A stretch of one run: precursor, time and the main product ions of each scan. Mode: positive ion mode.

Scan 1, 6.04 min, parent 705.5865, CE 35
89.0604 (100%) 91.9984 (20%) 133.0868 (53%) 156.1299 (20%) 177.1130 (45%) 184.0746 (80%) 316.0826 (26%) 339.2914 (28%) 465.8895 (24%) 467.4781 (23%) 500.4189 (23%) 541.4498 (24%) 603.9783 (21%) 642.5272 (24%)

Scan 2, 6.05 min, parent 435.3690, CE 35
100.8840 (88%) 137.8377 (98%) 164.1697 (96%) 285.0123 (100%)

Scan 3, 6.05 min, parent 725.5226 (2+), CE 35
133.0860 (100%) 134.0892 (12%) 173.4590 (55%) 177.1124 (48%) 221.1386 (17%) 221.6405 (11%) 283.1755 (11%) 341.3426 (15%) 385.3698 (12%) 717.5121 (14%) 1005.6276 (11%) 1081.8002 (11%) 1125.8300 (14%) 1169.8535 (12%)

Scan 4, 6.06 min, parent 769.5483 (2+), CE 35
133.0859 (90%) 173.4613 (100%) 177.1122 (60%) 199.1254 (15%) 221.1387 (29%) 341.3421 (19%) 353.2173 (11%) 385.3694 (18%) 769.5504 (16%) 916.5654 (13%) 1168.8533 (12%) 1212.8721 (11%) 1257.8961 (12%) 1345.9507 (11%)

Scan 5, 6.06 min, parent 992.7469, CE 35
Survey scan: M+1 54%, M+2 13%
98.0523 (35%) 98.9813 (36%) 99.0010 (34%) 104.1244 (40%) 133.0863 (100%) 140.0639 (58%) 154.0013 (58%) 360.6662 (65%) 378.8264 (74%) 479.5051 (75%)

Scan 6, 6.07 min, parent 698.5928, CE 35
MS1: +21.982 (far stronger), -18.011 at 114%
89.0601 (85%) 134.0782 (46%) 311.2958 (100%) 442.4901 (60%) 517.0208 (52%)

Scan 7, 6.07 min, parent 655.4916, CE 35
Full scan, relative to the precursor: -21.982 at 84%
122.9780 (4%) 368.3503 (4%) 377.0604 (4%) 383.7033 (5%) 513.6917 (5%) 554.7651 (5%) 628.4377 (5%) 655.4919 (100%)

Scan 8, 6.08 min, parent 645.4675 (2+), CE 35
133.0860 (58%) 134.0890 (14%) 173.4548 (52%) 173.4644 (100%) 177.1123 (35%) 190.4412 (10%) 221.1382 (18%) 244.9051 (10%) 269.8408 (10%) 315.7958 (10%) 373.7608 (9%) 695.5475 (12%) 1065.6832 (10%) 1082.6876 (11%)

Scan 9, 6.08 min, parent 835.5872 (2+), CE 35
173.4550 (60%) 173.4646 (100%) 177.1122 (45%) 199.1255 (19%) 221.1393 (23%) 221.6401 (14%) 341.3418 (12%) 342.3445 (16%) 385.3665 (14%) 770.9928 (15%) 800.2418 (12%) 819.5933 (17%) 828.0811 (12%) 1345.9579 (13%)

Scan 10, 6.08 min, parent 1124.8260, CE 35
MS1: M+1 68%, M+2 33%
133.0860 (100%) 229.7601 (50%) 245.2827 (66%) 253.7179 (57%) 273.9697 (55%) 328.7125 (56%) 412.4323 (53%) 428.8712 (60%) 507.1094 (66%) 581.5659 (75%) 593.7995 (55%) 861.5540 (58%) 1015.3629 (63%) 1108.7982 (63%)

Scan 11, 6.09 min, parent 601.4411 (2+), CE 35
118.0941 (12%) 133.0859 (74%) 164.6535 (14%) 173.4547 (41%) 173.4641 (100%) 177.1119 (29%) 221.9568 (12%) 308.6651 (13%) 317.1929 (12%) 324.3876 (13%) 415.2578 (14%) 417.2625 (29%) 521.4648 (17%) 603.4142 (16%)

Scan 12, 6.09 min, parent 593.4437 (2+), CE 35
133.0865 (3%) 147.3437 (4%) 147.3521 (7%) 147.3623 (8%) 147.3725 (3%) 165.0916 (7%) 167.1181 (100%) 173.4548 (7%) 173.4643 (12%) 179.1180 (3%) 595.4860 (27%) 763.6744 (3%) 938.8899 (3%) 1056.5437 (3%)

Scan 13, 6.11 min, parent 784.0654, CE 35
87.0441 (57%) 89.0597 (100%) 93.0949 (46%) 103.0513 (48%) 104.9044 (46%) 127.0043 (48%) 145.9688 (58%) 160.1434 (62%) 271.2321 (78%) 296.2104 (74%) 541.9464 (80%)

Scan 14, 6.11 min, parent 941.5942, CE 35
98.1102 (43%) 107.8606 (63%) 152.1940 (84%) 241.8421 (100%) 275.0175 (81%) 364.8261 (86%) 404.9441 (98%) 405.1140 (98%) 412.4136 (85%) 633.9059 (97%) 822.6859 (100%)

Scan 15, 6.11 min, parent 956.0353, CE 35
100.9243 (45%) 136.0848 (58%) 151.0569 (68%) 209.9846 (87%) 320.2441 (79%) 695.7742 (97%) 760.0151 (100%)

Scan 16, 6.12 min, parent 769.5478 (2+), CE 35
131.0705 (10%) 133.0860 (100%) 173.4582 (92%) 177.1124 (53%) 199.1256 (13%) 221.1386 (36%) 221.6399 (10%) 309.1915 (11%) 341.3421 (15%) 353.2181 (11%) 761.5388 (14%) 769.5461 (33%) 892.0696 (10%) 899.5433 (11%)

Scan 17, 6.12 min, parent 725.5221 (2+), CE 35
133.0859 (69%) 173.4604 (100%) 177.1124 (34%) 199.6275 (10%) 221.1390 (20%) 341.3400 (13%) 500.4013 (11%) 591.8681 (10%) 636.7556 (9%) 718.0104 (15%) 749.8094 (12%) 786.3271 (9%) 874.1382 (9%) 1050.6453 (10%)

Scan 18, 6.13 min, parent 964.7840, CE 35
133.0860 (100%) 135.1465 (20%) 177.1126 (66%) 217.2218 (28%) 282.8078 (25%) 332.2504 (30%) 407.9286 (26%) 510.4903 (29%) 649.3146 (31%) 749.4297 (31%) 795.1685 (27%)

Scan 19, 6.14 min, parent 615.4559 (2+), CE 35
133.0860 (29%) 139.9890 (10%) 143.7401 (11%) 149.1683 (11%) 161.8382 (9%) 164.1544 (10%) 173.4613 (100%) 176.4388 (11%) 199.7193 (11%) 205.8717 (11%) 238.0327 (15%) 389.3400 (13%) 617.4068 (14%) 709.6134 (14%)

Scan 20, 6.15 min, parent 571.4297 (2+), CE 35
133.0859 (99%) 134.0893 (43%) 173.4611 (100%) 177.1123 (46%) 284.0591 (15%) 307.0857 (15%) 318.8431 (14%) 371.2299 (23%) 372.2328 (16%) 555.4376 (44%) 573.3623 (20%) 588.9050 (15%) 644.2531 (18%) 693.5515 (15%)

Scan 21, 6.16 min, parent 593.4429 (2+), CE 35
133.0857 (9%) 152.3581 (7%) 165.0906 (7%) 167.1181 (96%) 173.4607 (100%) 178.1161 (7%) 179.4486 (7%) 262.0266 (7%) 291.3885 (7%) 308.6564 (7%) 317.5742 (6%) 395.1864 (7%) 595.4863 (17%) 1017.1521 (8%)

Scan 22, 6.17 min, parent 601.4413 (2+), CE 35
117.0911 (16%) 133.0860 (100%) 134.0893 (19%) 173.4608 (81%) 177.1123 (43%) 178.1160 (9%) 199.1258 (10%) 221.1385 (22%) 283.1761 (9%) 313.3103 (9%) 409.8902 (8%) 472.7882 (13%) 965.7107 (8%) 1102.8998 (10%)

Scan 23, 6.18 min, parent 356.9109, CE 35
90.9767 (100%) 220.9351 (63%) 227.1273 (19%) 278.8869 (20%) 288.9219 (18%) 328.8645 (24%)

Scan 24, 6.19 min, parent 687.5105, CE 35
89.0597 (100%) 111.9132 (30%) 133.0861 (87%) 138.1046 (30%) 138.1112 (35%) 148.9504 (30%) 209.9547 (32%) 362.7978 (29%) 461.1758 (34%) 623.8920 (28%)

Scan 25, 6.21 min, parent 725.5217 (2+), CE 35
133.0860 (100%) 134.0895 (18%) 173.4551 (42%) 173.4646 (75%) 177.1123 (48%) 199.1261 (16%) 221.1389 (25%) 265.1649 (11%) 341.3433 (14%) 454.8537 (12%) 667.4919 (13%) 673.9846 (11%) 727.0248 (20%) 1126.8265 (13%)

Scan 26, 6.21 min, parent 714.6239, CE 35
133.0868 (72%) 270.7799 (38%) 283.2651 (100%) 364.7216 (50%) 450.1441 (49%) 583.8879 (44%)

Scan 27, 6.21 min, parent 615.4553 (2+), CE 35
133.0859 (38%) 134.0893 (18%) 138.5447 (19%) 147.3314 (23%) 147.3409 (22%) 147.3501 (29%) 147.3604 (58%) 147.3704 (19%) 173.4541 (22%) 173.4630 (100%) 353.0244 (17%) 452.8316 (23%) 609.2502 (18%) 617.4611 (42%)

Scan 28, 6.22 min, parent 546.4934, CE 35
82.0912 (12%) 103.0387 (19%) 133.0858 (16%) 145.0061 (14%) 161.8728 (17%) 276.1914 (14%) 379.2554 (15%) 546.4896 (100%)

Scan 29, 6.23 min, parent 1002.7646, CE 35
130.0740 (50%) 182.0174 (73%) 195.9462 (55%) 277.2840 (70%) 360.7702 (83%) 368.2975 (74%) 452.4899 (85%) 472.2052 (75%) 489.0191 (80%) 495.8036 (74%) 555.5380 (65%) 616.7301 (83%) 685.5041 (94%) 866.9999 (100%)

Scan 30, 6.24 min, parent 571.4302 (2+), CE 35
133.0860 (100%) 134.0893 (26%) 173.4551 (48%) 173.4646 (73%) 177.1124 (32%) 342.3458 (16%) 371.2281 (22%) 372.2338 (22%) 373.2345 (14%) 555.4383 (57%) 573.3642 (21%) 654.4240 (13%) 669.8610 (13%) 799.1722 (14%)

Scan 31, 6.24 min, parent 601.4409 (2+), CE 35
133.0859 (100%) 134.0893 (18%) 173.4551 (42%) 173.4646 (72%) 177.1123 (37%) 255.8595 (17%) 287.2491 (16%) 288.6198 (16%) 310.8280 (17%) 417.2618 (23%) 446.8071 (21%) 585.4502 (23%) 760.2010 (19%) 841.5173 (17%)

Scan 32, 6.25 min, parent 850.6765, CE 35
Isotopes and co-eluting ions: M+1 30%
91.8681 (21%) 93.0567 (20%) 96.9571 (21%) 111.0645 (29%) 133.0863 (39%) 230.1867 (38%) 244.1848 (41%) 269.2074 (41%) 338.9892 (36%) 365.7352 (38%) 401.0028 (42%) 403.7848 (37%) 493.3889 (100%) 505.3536 (54%)

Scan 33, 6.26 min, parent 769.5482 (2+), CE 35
133.0860 (100%) 173.4533 (10%) 173.4622 (55%) 177.1124 (49%) 199.1255 (13%) 221.1388 (25%) 341.3421 (22%) 353.2183 (9%) 385.3698 (12%) 761.0294 (9%) 761.5363 (9%) 769.5475 (23%) 1212.8748 (9%) 1257.9069 (9%)

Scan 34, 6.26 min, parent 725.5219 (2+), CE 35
133.0860 (95%) 173.4578 (100%) 173.4671 (18%) 177.1124 (48%) 199.1255 (16%) 221.1387 (26%) 221.6409 (13%) 341.3429 (17%) 542.4895 (17%) 666.4814 (9%) 717.0096 (10%) 717.5077 (13%) 1124.8142 (12%) 1168.8589 (9%)

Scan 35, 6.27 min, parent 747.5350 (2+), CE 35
133.0859 (100%) 134.0892 (22%) 147.3426 (12%) 147.3536 (20%) 147.3640 (30%) 173.4570 (50%) 173.4664 (21%) 177.1123 (57%) 221.1389 (22%) 641.0644 (14%) 740.0229 (13%) 749.0376 (15%) 749.5400 (16%) 1302.9391 (14%)

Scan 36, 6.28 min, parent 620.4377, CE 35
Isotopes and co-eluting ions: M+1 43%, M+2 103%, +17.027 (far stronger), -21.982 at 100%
89.0597 (31%) 106.0032 (8%) 117.0497 (9%) 121.0647 (12%) 133.0860 (15%) 165.0910 (11%) 227.2010 (16%) 233.1905 (21%) 239.1483 (11%) 277.2163 (24%) 321.2454 (10%) 367.2115 (8%) 603.4113 (27%) 620.4428 (100%)

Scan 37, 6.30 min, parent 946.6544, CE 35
100.9656 (34%) 133.0862 (100%) 152.0356 (49%) 160.0077 (59%) 204.9033 (60%) 233.2626 (55%) 261.2674 (57%) 529.8459 (58%) 761.4572 (59%)

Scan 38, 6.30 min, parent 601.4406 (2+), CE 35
133.0859 (46%) 134.0891 (8%) 171.6377 (8%) 173.4586 (100%) 177.1122 (25%) 416.2567 (14%) 417.2625 (16%) 543.5550 (8%) 580.4558 (9%) 585.4433 (12%) 603.4115 (12%) 636.9533 (9%) 653.1882 (11%) 712.2621 (10%)

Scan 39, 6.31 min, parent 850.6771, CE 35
89.0596 (26%) 133.0862 (48%) 176.1631 (40%) 209.8073 (32%) 233.1794 (38%) 247.2479 (42%) 377.3002 (38%) 493.3899 (100%) 505.3527 (42%) 630.8902 (49%) 633.6499 (40%)

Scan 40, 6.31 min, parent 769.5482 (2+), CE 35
133.0860 (100%) 173.4554 (21%) 173.4650 (25%) 177.1122 (51%) 221.1387 (24%) 243.1517 (8%) 341.3427 (15%) 761.5369 (18%) 769.5486 (24%) 1124.8312 (8%) 1136.7021 (8%) 1137.7050 (11%) 1213.8789 (9%) 1301.9260 (11%)

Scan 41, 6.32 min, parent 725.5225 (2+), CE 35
131.0703 (13%) 133.0860 (100%) 134.0894 (17%) 147.3514 (18%) 147.3620 (31%) 173.4573 (51%) 173.4663 (21%) 177.1123 (46%) 199.1259 (15%) 221.1385 (31%) 341.3434 (18%) 543.4944 (19%) 667.4897 (25%) 727.0254 (16%)

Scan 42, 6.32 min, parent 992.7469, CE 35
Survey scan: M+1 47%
117.9471 (59%) 133.0861 (58%) 137.9056 (57%) 150.0013 (69%) 163.0968 (63%) 174.9826 (62%) 312.7609 (79%) 630.4778 (100%) 837.6809 (83%)

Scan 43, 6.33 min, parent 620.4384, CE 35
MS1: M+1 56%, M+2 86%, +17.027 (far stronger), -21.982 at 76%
87.0441 (7%) 89.0597 (30%) 133.0860 (25%) 165.0912 (10%) 177.1122 (9%) 227.2010 (16%) 233.1902 (14%) 277.2165 (20%) 375.2050 (6%) 383.6595 (7%) 491.2845 (10%) 602.5242 (10%) 603.4116 (24%) 620.4428 (100%)

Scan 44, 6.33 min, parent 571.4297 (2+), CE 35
133.0863 (81%) 134.0895 (21%) 173.4570 (100%) 173.4667 (40%) 177.1126 (39%) 178.1155 (18%) 211.3127 (10%) 221.1390 (20%) 224.8718 (11%) 265.1251 (12%) 372.2333 (12%) 373.2361 (15%) 555.4385 (40%) 573.3657 (31%)

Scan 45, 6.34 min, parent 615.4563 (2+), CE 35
133.0860 (58%) 147.3486 (30%) 147.3594 (54%) 147.3681 (19%) 147.3782 (23%) 173.4543 (34%) 173.4636 (100%) 457.9401 (18%) 548.8340 (21%) 617.4103 (54%) 617.4604 (32%) 746.2225 (22%) 747.3290 (20%) 816.9648 (23%)

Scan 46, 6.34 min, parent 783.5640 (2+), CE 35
173.4564 (100%) 173.4658 (58%) 229.4211 (18%) 255.7394 (19%) 257.2752 (20%) 283.6864 (17%) 422.7033 (22%) 471.3506 (20%) 481.5198 (19%) 690.0172 (19%) 725.5586 (24%) 783.5746 (21%) 853.7450 (20%) 887.6511 (23%)

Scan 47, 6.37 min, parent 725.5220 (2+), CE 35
133.0857 (4%) 146.9816 (12%) 173.4620 (5%) 502.4995 (4%) 542.4916 (100%) 543.4951 (14%) 666.4849 (85%) 667.4881 (14%)

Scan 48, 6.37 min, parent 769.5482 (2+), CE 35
131.0705 (11%) 133.0860 (100%) 147.3568 (18%) 173.4624 (34%) 177.1124 (57%) 221.1388 (24%) 265.1640 (16%) 341.3424 (20%) 761.0338 (10%) 761.5393 (10%) 769.5496 (18%) 960.5885 (10%) 1344.9508 (10%) 1345.9574 (10%)

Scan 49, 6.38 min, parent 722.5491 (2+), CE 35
184.0735 (19%) 264.2689 (14%) 280.2640 (22%) 462.7990 (13%) 502.4995 (40%) 503.5030 (17%) 520.5096 (26%) 652.4381 (12%) 682.4490 (18%) 693.0120 (19%) 693.5135 (26%) 722.5490 (100%) 865.5139 (30%) 866.5171 (14%)

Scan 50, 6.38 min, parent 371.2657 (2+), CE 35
138.5295 (7%) 173.4541 (10%) 173.4636 (29%) 180.9572 (10%) 184.0732 (7%) 198.9679 (31%) 216.9784 (10%) 240.0308 (9%) 264.2687 (27%) 362.2597 (70%) 362.7614 (15%) 371.2655 (100%) 418.2036 (7%) 540.4459 (10%)

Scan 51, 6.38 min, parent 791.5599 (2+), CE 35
146.9817 (6%) 173.4545 (2%) 173.4637 (7%) 502.4994 (2%) 542.4916 (54%) 666.4844 (49%) 725.5578 (100%) 793.5156 (2%) 794.0170 (3%) 861.4756 (4%)

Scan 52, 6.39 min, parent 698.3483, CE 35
82.0449 (62%) 89.0603 (70%) 155.9150 (72%) 286.1511 (72%) 311.2982 (100%) 332.9574 (75%)

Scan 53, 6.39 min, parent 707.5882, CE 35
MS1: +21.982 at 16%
86.0970 (16%) 87.1004 (6%) 125.0008 (10%) 127.0051 (5%) 184.0749 (100%) 185.0783 (47%) 186.0794 (50%) 187.0827 (12%) 188.0839 (3%) 707.5958 (5%)

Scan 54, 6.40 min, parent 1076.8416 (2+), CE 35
173.4614 (11%) 502.4991 (3%) 542.4915 (71%) 543.4949 (11%) 666.4843 (58%) 667.4875 (9%) 725.5578 (100%) 726.5613 (17%) 1076.8328 (2%) 1428.1232 (22%) 1429.1294 (9%)

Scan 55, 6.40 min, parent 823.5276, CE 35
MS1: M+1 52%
146.9818 (13%) 176.8221 (2%) 177.1131 (2%) 184.0733 (17%) 294.9669 (2%) 337.3407 (2%) 370.3324 (2%) 387.0325 (2%) 542.4913 (61%) 637.2018 (2%) 666.4848 (48%) 725.5579 (100%) 760.5380 (3%) 776.0782 (2%)

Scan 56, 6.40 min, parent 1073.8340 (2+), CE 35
184.0736 (14%) 264.2691 (16%) 280.2641 (21%) 462.7993 (16%) 502.5001 (58%) 503.5029 (17%) 520.5099 (34%) 682.4495 (19%) 722.5496 (71%) 723.0513 (59%) 723.5527 (19%) 865.5145 (59%) 866.5174 (23%) 1073.8322 (100%)

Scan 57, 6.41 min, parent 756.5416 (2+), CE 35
173.4644 (17%) 198.9684 (11%) 444.2199 (51%) 542.4917 (49%) 543.4954 (17%) 652.4388 (12%) 666.4847 (49%) 667.4882 (19%) 682.4493 (11%) 704.5048 (10%) 725.5578 (55%) 726.5613 (25%) 787.5283 (100%) 788.5316 (50%)

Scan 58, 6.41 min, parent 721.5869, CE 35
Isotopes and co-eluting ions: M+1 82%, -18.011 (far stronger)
86.0971 (8%) 125.0008 (5%) 184.0750 (100%) 282.2816 (2%) 283.2852 (2%) 721.5928 (12%)

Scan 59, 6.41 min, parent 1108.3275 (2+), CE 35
173.4563 (13%) 542.4914 (73%) 543.4946 (25%) 666.4846 (58%) 667.4880 (26%) 682.4482 (13%) 725.5577 (100%) 726.5615 (34%) 787.5287 (12%) 1385.0118 (39%) 1386.0165 (34%) 1444.0886 (21%) 1445.0908 (20%) 1490.0972 (15%)

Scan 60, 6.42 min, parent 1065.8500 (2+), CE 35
173.4566 (18%) 173.4662 (9%) 184.0738 (100%) 542.4918 (46%) 543.4957 (7%) 666.4847 (37%) 667.4880 (7%) 703.5758 (20%) 725.5583 (57%) 726.5612 (11%) 1065.8438 (6%) 1406.1392 (9%) 1428.1219 (30%) 1429.1237 (12%)

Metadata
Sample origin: Homo sapiens
Instrument: Obitrap ID-X Tribrid
Sample: method: reversed-phase C18, positive ESI, lipidomics; time: 2-10 days (fresh, pre-placement); material: tibial bone; decomposition stage: Fresh; clinical group: deceased body donor
Study: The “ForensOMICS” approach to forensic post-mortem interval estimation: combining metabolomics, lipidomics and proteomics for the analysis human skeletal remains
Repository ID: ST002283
